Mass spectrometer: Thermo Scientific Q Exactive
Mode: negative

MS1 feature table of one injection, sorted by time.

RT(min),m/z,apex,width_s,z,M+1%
9.91,148.044,6.1e4,4,-,-
9.91,107.036,5.8e4,3,-,-
9.91,128.072,4.6e4,4,-,-
9.92,118.051,1.2e5,3,-,-
9.92,181.062,1.0e5,2,-,-
9.92,92.012,6.8e4,3,-,-
9.92,121.041,5.4e4,4,-,-
9.94,252.486,4.0e5,5,-,-
9.94,505.979,2.1e5,6,1,12
9.94,527.961,6.0e4,5,-,-
9.94,196.976,5.1e4,10,-,-
9.96,119.077,2.1e5,17,-,-
9.97,119.077,2.0e5,6,-,-
10.02,338.066,1.2e5,7,-,-
10.06,105.955,6.1e4,30,-,-
10.06,154.947,5.0e4,72,-,-
10.09,172.958,2.1e5,70,-,-
10.10,132.868,5.3e4,51,-,-
10.13,143.991,2.0e5,55,-,-
10.14,141.071,7.4e4,10,-,-
10.15,289.033,1.4e5,13,-,-
10.18,362.051,6.5e4,13,-,-
10.19,425.081,1.4e5,17,-,-
10.20,96.977,5.8e4,91,-,-
10.21,164.072,1.8e5,2,-,-
10.21,135.045,1.7e5,21,-,-
10.21,224.165,1.5e5,2,-,-
10.21,158.082,1.4e5,2,-,-
10.21,144.067,1.4e5,2,-,-
10.21,130.051,1.1e5,2,-,-
10.21,269.212,9.8e4,2,-,-
10.21,172.098,9.7e4,4,-,-
10.21,239.129,9.6e4,2,-,-
10.21,173.118,8.5e4,2,-,-
10.21,92.025,7.7e4,4,-,-
10.21,107.036,7.7e4,3,-,-
10.21,213.150,7.2e4,3,-,-
10.21,253.144,6.9e4,3,-,-
10.21,98.972,6.2e4,42,-,-
10.21,271.228,5.3e4,3,-,-
10.21,186.113,4.9e4,4,-,-
10.21,148.063,4.8e4,9,-,-
10.22,140.964,7.1e4,22,-,-
10.25,119.077,2.1e5,4,-,-
10.26,142.996,1.2e5,72,-,-
10.26,289.115,5.8e4,12,-,-
10.28,204.970,9.0e4,33,-,-
10.28,157.976,6.3e4,59,-,-
10.29,228.932,4.4e4,52,-,-
10.31,96.976,1.1e5,60,-,-
10.31,100.986,7.0e4,55,-,-
10.31,188.939,6.4e4,55,-,-
10.32,181.009,2.1e5,68,-,-
10.32,145.971,6.0e4,54,-,-
10.32,182.989,5.3e4,90,-,-
10.33,235.953,3.8e5,58,-,-
10.33,196.994,5.7e4,69,-,-
10.33,198.954,5.1e4,56,-,-
10.34,118.993,2.2e5,13,-,-
10.34,162.960,1.3e5,53,-,-
10.34,144.975,6.2e4,65,-,-
10.35,95.980,9.2e4,80,-,-
10.35,183.984,4.4e4,53,-,-
10.38,99.006,3.9e5,121,-,-
10.41,119.077,1.5e5,4,-,-
10.43,211.001,6.1e4,19,-,-
10.44,118.993,2.0e5,7,-,-
10.44,604.070,8.8e4,7,1,19
10.47,119.077,2.5e5,8,-,-
10.47,141.070,7.3e4,16,-,-
10.49,181.947,1.9e5,10,-,-
10.50,402.995,2.2e5,13,1,11
10.50,601.009,1.2e5,10,-,-
10.50,289.512,1.1e5,7,2,32
10.50,260.976,8.4e4,9,-,-
10.50,141.071,5.6e4,4,-,-
10.51,111.009,3.8e5,11,-,-
10.51,294.993,1.2e5,5,-,-
10.51,698.986,5.2e4,6,-,-
10.52,118.993,3.7e5,7,-,-
10.52,92.011,1.2e5,4,-,-
10.52,105.019,8.1e4,9,-,-
10.52,76.012,7.0e4,3,-,-
10.53,208.932,4.4e4,34,-,-
10.54,135.051,2.3e5,4,-,-
10.54,158.082,7.8e4,4,-,-
10.54,298.931,6.8e4,7,-,-
10.54,107.036,5.1e4,7,-,-
10.55,336.887,1.0e5,9,-,-
10.55,274.872,7.9e4,5,-,-
10.55,148.952,5.5e4,88,-,-
10.55,238.910,4.4e4,8,-,-
10.56,196.976,6.2e4,11,-,-
10.58,356.999,2.0e5,10,-,-
10.58,119.077,1.2e5,4,-,-
10.59,454.976,7.0e4,10,-,-
10.59,625.947,5.5e4,9,-,-
10.59,527.970,5.1e4,9,-,-
10.60,97.001,1.3e5,4,-,-
10.62,186.965,6.0e4,63,-,-
10.63,184.985,3.4e5,24,-,-
10.63,587.979,6.2e4,18,-,-
10.64,140.012,2.0e5,20,-,-
10.64,135.045,1.1e5,11,-,-
10.64,701.942,7.5e4,18,-,-
10.65,293.486,1.8e5,18,-,-
10.65,263.475,1.3e5,16,-,-
10.65,282.962,6.6e4,24,-,-
10.65,106.024,4.6e4,57,-,-
10.66,97.000,4.0e5,5,-,-
10.66,252.490,3.4e5,15,-,-
10.66,197.895,1.2e5,52,-,-
10.66,178.884,5.2e4,43,-,-
10.66,723.925,4.3e4,12,-,-
10.67,603.965,2.1e5,21,1,13
10.67,194.900,6.7e4,43,-,-
10.67,182.989,4.5e4,11,-,-
10.68,96.939,4.4e5,2,-,-
10.70,141.071,5.9e4,9,-,-
10.71,118.051,1.1e5,2,-,-
10.71,92.011,1.0e5,2,-,-
10.71,122.025,9.7e4,13,-,-
10.71,138.980,6.6e4,2,-,-
10.73,126.905,3.1e5,106,-,-
10.73,241.217,6.4e4,157,-,-
10.73,182.989,4.4e4,9,-,-
10.74,370.978,4.0e5,10,1,7
10.74,199.170,1.8e5,196,-,-
10.74,468.955,9.4e4,8,-,-
10.74,80.963,8.8e4,34,-,-
10.74,414.846,8.6e4,29,-,-
10.76,98.956,4.5e4,40,-,-
10.77,311.169,6.7e4,173,-,-
10.77,325.184,6.6e4,78,-,-
10.77,185.155,5.8e4,197,-,-
10.77,312.464,5.2e4,19,-,-
10.78,610.800,1.3e5,21,-,-
10.78,586.854,1.1e5,24,-,-
10.78,507.992,6.7e4,20,-,-
10.78,546.930,4.9e4,8,-,-
10.78,706.813,4.6e4,29,-,-
10.79,121.039,2.1e5,5,-,-
10.79,158.925,1.3e5,38,-,-
10.81,129.092,1.2e5,196,-,-
10.82,87.045,1.7e5,201,-,-
10.82,97.974,9.8e4,37,-,-
10.82,78.936,9.5e4,12,-,-
10.83,227.202,1.2e5,196,1,18
10.84,126.905,3.5e5,8,-,-
10.84,608.836,1.2e5,31,-,-
10.84,432.856,1.1e5,33,-,-
10.84,181.062,1.0e5,2,-,-
10.84,236.903,9.3e4,65,-,-
10.84,122.025,7.9e4,4,-,-
10.84,294.927,7.8e4,31,-,-
10.84,644.907,7.1e4,31,-,-
10.84,742.884,4.5e4,17,-,-
10.84,764.866,4.4e4,7,-,-
10.85,512.822,1.6e5,31,-,-
10.85,78.981,9.1e4,14,-,-
10.87,118.993,2.3e5,2,-,-
10.87,632.782,4.4e4,28,-,-
10.89,488.877,3.0e5,28,-,-
10.89,196.951,8.6e4,40,-,-
10.89,122.025,8.5e4,5,-,-
10.90,412.882,3.6e5,61,-,-
10.90,334.880,2.5e5,41,-,-
10.90,194.937,1.8e5,45,-,-
10.90,278.949,8.1e4,62,-,-
10.93,126.905,3.1e5,24,-,-
10.93,156.998,1.1e5,9,-,-
10.93,135.045,1.1e5,8,-,-
10.93,158.127,5.0e4,184,-,-
10.94,510.859,2.2e5,37,-,-
10.94,165.041,6.2e4,224,-,-
10.94,182.989,5.3e4,11,-,-
10.94,630.818,5.0e4,33,-,-
10.95,97.000,2.5e5,3,-,-
10.95,118.993,2.4e5,4,-,-
10.96,78.937,7.8e4,18,-,-
10.99,132.946,8.9e4,5,-,-
11.00,96.939,4.2e5,5,-,-
11.01,352.890,1.3e5,41,-,-
11.02,96.939,4.1e5,3,-,-
11.02,78.936,7.2e4,4,-,-
11.03,138.980,1.5e5,2,-,-
11.03,122.025,8.7e4,10,-,-
11.03,117.075,8.5e4,3,-,-
11.04,78.981,7.9e4,7,-,-
11.04,141.071,6.5e4,10,-,-
11.04,106.025,4.9e4,10,-,-
11.05,119.077,2.4e5,7,-,-
11.05,205.160,8.7e4,28,-,-
11.05,387.117,4.4e4,11,-,-
11.06,534.804,4.7e4,31,-,-
11.08,96.939,4.2e5,9,-,-
11.08,118.993,2.2e5,10,-,-
11.08,532.841,6.9e4,65,-,-
11.08,314.880,4.8e4,55,-,-
11.10,96.938,2.0e5,4,-,-
